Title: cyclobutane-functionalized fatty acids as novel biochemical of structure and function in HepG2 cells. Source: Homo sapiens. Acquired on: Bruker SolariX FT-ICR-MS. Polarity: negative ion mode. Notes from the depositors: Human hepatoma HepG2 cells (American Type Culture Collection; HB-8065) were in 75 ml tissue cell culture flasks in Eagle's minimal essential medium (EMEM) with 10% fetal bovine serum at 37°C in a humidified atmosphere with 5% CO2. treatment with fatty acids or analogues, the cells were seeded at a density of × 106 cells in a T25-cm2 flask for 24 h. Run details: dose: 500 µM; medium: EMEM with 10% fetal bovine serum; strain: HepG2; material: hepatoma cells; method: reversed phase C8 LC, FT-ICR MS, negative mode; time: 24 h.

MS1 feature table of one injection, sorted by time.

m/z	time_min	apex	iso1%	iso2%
827.080	0.84	7.8e4	-	-
827.082	2.80	8.1e4	-	-
650.081	2.84	7.4e4	-	-
671.067	3.07	8.1e4	-	-
827.082	3.30	1.3e5	-	-
827.080	3.68	9.3e4	-	-
671.067	4.13	7.9e4	-	-
827.082	4.46	9.3e4	-	-
649.856	5.49	6.8e4	-	-
827.081	6.22	7.6e4	-	-
827.082	6.72	9.3e4	-	-
827.084	6.88	9.7e4	-	-
671.067	7.11	9.0e4	-	-
827.084	7.43	1.3e5	-	-
671.067	7.55	1.2e5	-	-
827.082	7.78	1.1e5	-	-
827.081	8.30	8.7e4	-	-
671.068	8.76	9.3e4	-	-
827.082	9.06	1.1e5	-	-
671.068	9.36	8.6e4	-	-
827.083	9.44	9.6e4	-	-
671.067	9.89	1.0e5	-	-
827.082	9.98	8.6e4	-	-
671.069	10.34	9.4e4	-	-
671.067	10.77	8.0e4	-	-
459.196	10.80	9.5e4	-	-
827.083	10.95	9.0e4	-	-
671.067	11.13	1.2e5	-	-
827.082	11.34	1.1e5	-	-
459.196	11.34	1.0e5	-	-
459.196	11.60	1.4e5	-	-
792.519	11.93	9.2e4	-	-
671.067	12.13	1.1e5	-	-
827.082	12.13	1.1e5	-	-
792.519	12.26	9.1e4	-	-
827.082	12.49	1.1e5	-	-
758.028	12.53	1.0e5	-	-
792.518	12.62	1.0e5	-	-
421.150	12.71	1.2e5	-	-
448.168	12.73	1.6e5	-	-
827.081	12.98	8.8e4	-	-
671.067	12.99	1.2e5	-	-
793.522	13.64	8.3e4	-	-
388.151	13.88	8.7e4	-	-
265.146	14.05	1.3e5	-	-
806.569	14.19	8.2e4	-	-
793.522	14.32	1.3e5	-	-
389.250	14.58	1.1e5	-	-
827.082	14.61	1.1e5	-	-
671.068	14.86	1.1e5	-	-
341.266	14.95	1.0e5	-	-
313.236	15.03	8.4e4	-	-
279.162	15.04	1.0e5	-	-
827.082	15.17	1.3e5	-	-
671.067	15.35	1.1e5	-	-
981.098	15.35	1.0e5	-	-
311.166	15.35	9.5e4	-	-
417.281	15.73	1.4e5	-	-
650.140	15.73	6.8e4	-	-
791.507	15.82	8.9e4	-	-
367.212	16.00	8.5e4	-	-
411.237	16.01	9.8e4	-	-
455.262	16.07	1.0e5	-	-
404.261	16.10	1.5e5	-	-
827.082	16.25	1.2e5	-	-
325.181	16.28	1.4e5	-	-
833.586	16.28	9.1e4	-	-
295.226	16.30	1.2e5	-	-
501.274	16.35	1.1e5	-	-
445.311	16.37	1.3e5	-	-
791.507	16.37	1.3e5	-	-
857.652	16.38	9.1e4	-	-
981.099	16.43	1.0e5	-	-
916.600	16.59	9.0e4	-	-
808.576	16.59	7.1e4	-	-
791.508	16.62	9.9e4	-	-
443.295	16.65	1.6e5	-	-
433.267	16.67	8.7e4	-	-
827.082	16.76	1.2e5	-	-
916.601	16.88	8.8e4	-	-
435.283	16.94	1.3e5	-	-
827.081	16.95	9.7e4	-	-
513.296	17.01	7.9e4	-	-
462.301	17.01	7.8e4	-	-
512.291	17.07	1.4e5	-	-
671.067	17.10	1.3e5	-	-
339.197	17.21	1.2e5	-	-
918.616	17.24	1.4e5	-	-
793.523	17.48	1.5e5	-	-
791.506	17.49	1.0e5	-	-
502.286	17.52	1.1e5	-	-
150.763	17.63	1.2e5	-	-
832.584	17.67	1.4e5	-	-
827.082	17.69	1.2e5	-	-
793.522	17.73	1.1e5	-	-
324.260	17.76	1.3e5	-	-
649.528	17.80	9.2e4	-	-
919.619	17.85	8.6e4	-	-
388.266	17.97	1.3e5	-	-
361.248	17.97	1.0e5	-	-
